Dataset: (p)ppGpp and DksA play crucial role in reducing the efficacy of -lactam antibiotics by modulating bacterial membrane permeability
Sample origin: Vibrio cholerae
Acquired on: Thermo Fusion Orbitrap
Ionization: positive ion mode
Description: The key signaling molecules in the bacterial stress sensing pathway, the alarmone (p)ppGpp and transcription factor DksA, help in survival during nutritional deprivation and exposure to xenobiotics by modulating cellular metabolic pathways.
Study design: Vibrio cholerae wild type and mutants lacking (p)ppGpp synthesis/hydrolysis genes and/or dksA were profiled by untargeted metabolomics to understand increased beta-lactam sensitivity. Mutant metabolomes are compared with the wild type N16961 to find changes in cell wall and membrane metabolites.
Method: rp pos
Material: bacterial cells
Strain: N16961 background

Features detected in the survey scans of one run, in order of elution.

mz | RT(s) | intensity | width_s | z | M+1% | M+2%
452.3946 | 708 | 3.6e4 | 9 | - | - | -
413.3239 | 708 | 3.6e4 | 12 | - | - | -
769.4989 | 708 | 3.4e4 | 39 | - | - | -
340.3574 | 708 | 3.2e4 | 14 | 1 | 31 | -
408.3685 | 708 | 2.9e4 | 9 | - | - | -
727.5075 | 708 | 2.4e4 | 11 | 2 | 100 | -
479.3943 | 708 | 2.1e4 | 9 | - | - | -
391.3419 | 708 | 2.1e4 | 9 | - | - | -
435.3681 | 708 | 1.8e4 | 9 | - | - | -
358.7306 | 708 | 1.7e4 | 11 | - | - | -
364.3422 | 708 | 1.1e4 | 7 | - | - | -
678.4707 | 708 | 1.0e4 | 14 | - | - | -
480.3086 | 708 | 9.6e3 | 28 | - | - | -
163.1118 | 708 | 8.3e3 | 25 | - | - | -
754.4790 | 710 | 3.9e4 | 12 | 1 | 43 | -
485.8429 | 710 | 3.7e4 | 12 | 2 | 59 | -
766.5593 | 710 | 2.5e4 | 35 | 1 | 38 | -
749.5113 | 710 | 1.9e4 | 12 | 2 | 94 | -
416.7456 | 710 | 1.8e4 | 14 | - | - | -
714.4964 | 710 | 1.7e4 | 12 | - | - | -
603.5344 | 710 | 1.6e4 | 41 | - | - | -
551.5044 | 710 | 1.4e4 | 37 | - | - | -
816.4476 | 710 | 1.1e4 | 11 | - | - | -
766.5357 | 712 | 3.6e4 | 16 | 1 | 47 | -
356.7418 | 712 | 3.5e4 | 18 | 2 | 51 | -
706.5019 | 712 | 3.3e4 | 19 | 1 | 40 | -
134.9587 | 712 | 2.1e4 | 172 | - | - | -
419.7147 | 712 | 2.1e4 | 14 | 2 | 51 | -
722.5047 | 712 | 2.1e4 | 34 | - | - | -
379.7347 | 712 | 1.8e4 | 14 | 2 | 66 | -
784.4973 | 712 | 1.8e4 | 12 | 1 | 50 | -
785.4639 | 712 | 1.5e4 | 14 | - | - | -
787.4795 | 712 | 1.4e4 | 14 | - | - | -
797.5305 | 712 | 1.3e4 | 30 | - | - | -
664.4918 | 712 | 1.3e4 | 21 | - | - | -
383.7654 | 712 | 1.1e4 | 12 | - | - | -
415.1827 | 712 | 9.5e3 | 12 | - | - | -
589.4805 | 712 | 8.8e3 | 9 | - | - | -
728.4630 | 712 | 8.0e3 | 9 | - | - | -
162.9737 | 714 | 4.0e4 | 28 | - | - | -
760.4864 | 714 | 3.9e4 | 18 | 1 | 56 | 28
749.5328 | 714 | 3.4e4 | 27 | 1 | 48 | -
790.4466 | 714 | 3.0e4 | 14 | 1 | 64 | 27
759.4475 | 714 | 2.3e4 | 14 | 1 | 47 | -
152.9693 | 714 | 2.0e4 | 156 | - | - | -
772.5185 | 714 | 1.9e4 | 25 | - | - | -
103.0066 | 714 | 1.7e4 | 25 | - | - | -
817.4658 | 714 | 1.4e4 | 14 | - | - | -
824.4413 | 714 | 1.3e4 | 12 | - | - | -
775.5482 | 714 | 1.3e4 | 37 | - | - | -
386.7326 | 714 | 1.0e4 | 11 | - | - | -
734.4706 | 714 | 9.6e3 | 14 | - | - | -
372.7168 | 714 | 9.4e3 | 11 | - | - | -
257.1359 | 714 | 9.0e3 | 43 | - | - | -
335.1652 | 714 | 8.9e3 | 12 | - | - | -
365.1056 | 714 | 6.9e3 | 11 | - | - | -
168.9804 | 716 | 2.3e4 | 85 | - | - | -
177.0071 | 716 | 2.1e4 | 32 | - | - | -
180.9842 | 716 | 1.6e4 | 27 | - | - | -
105.0398 | 716 | 1.6e4 | 53 | - | - | -
774.4593 | 716 | 1.6e4 | 14 | - | - | -
121.0174 | 716 | 1.1e4 | 28 | - | - | -
812.4283 | 716 | 1.0e4 | 11 | - | - | -
792.5135 | 716 | 7.8e3 | 9 | - | - | -
185.0805 | 716 | 7.1e3 | 23 | - | - | -
393.2975 | 717 | 2.7e4 | 25 | 1 | 26 | -
398.2416 | 717 | 2.6e4 | 20 | - | - | -
330.3367 | 717 | 1.8e4 | 21 | - | - | -
153.0051 | 717 | 1.4e4 | 35 | - | - | -
219.0540 | 717 | 1.2e4 | 30 | - | - | -
194.9999 | 717 | 1.2e4 | 23 | - | - | -
317.1272 | 717 | 1.1e4 | 21 | - | - | -
121.9887 | 717 | 9.9e3 | 23 | - | - | -
524.3713 | 717 | 8.1e3 | 30 | - | - | -
233.0769 | 717 | 7.5e3 | 30 | - | - | -
478.3680 | 717 | 7.0e3 | 9 | - | - | -
125.9863 | 719 | 4.1e4 | 35 | - | - | -
120.9788 | 719 | 3.0e4 | 43 | - | - | -
176.9744 | 719 | 1.8e4 | 36 | - | - | -
103.0068 | 719 | 1.8e4 | 28 | - | - | -
151.0452 | 719 | 1.8e4 | 46 | - | - | -
136.0044 | 719 | 1.7e4 | 34 | - | - | -
88.9527 | 719 | 1.3e4 | 27 | - | - | -
206.1023 | 719 | 1.1e4 | 57 | - | - | -
199.0941 | 719 | 1.0e4 | 41 | - | - | -
154.9647 | 719 | 9.7e3 | 34 | - | - | -
197.1148 | 719 | 9.2e3 | 55 | - | - | -
136.9542 | 719 | 9.0e3 | 30 | - | - | -
357.1472 | 719 | 8.4e3 | 14 | - | - | -
202.0331 | 719 | 8.0e3 | 16 | - | - | -
175.0358 | 719 | 7.8e3 | 30 | - | - | -
216.0543 | 719 | 6.3e3 | 20 | - | - | -
179.0225 | 719 | 5.9e3 | 20 | - | - | -
103.9782 | 721 | 3.8e4 | 35 | - | - | -
255.0588 | 721 | 3.3e4 | 37 | - | - | -
158.9630 | 721 | 3.2e4 | 36 | - | - | -
285.1911 | 721 | 2.2e4 | 64 | - | - | -
160.9600 | 721 | 2.1e4 | 34 | - | - | -
120.0198 | 721 | 1.5e4 | 57 | - | - | -
143.9969 | 721 | 1.4e4 | 39 | - | - | -
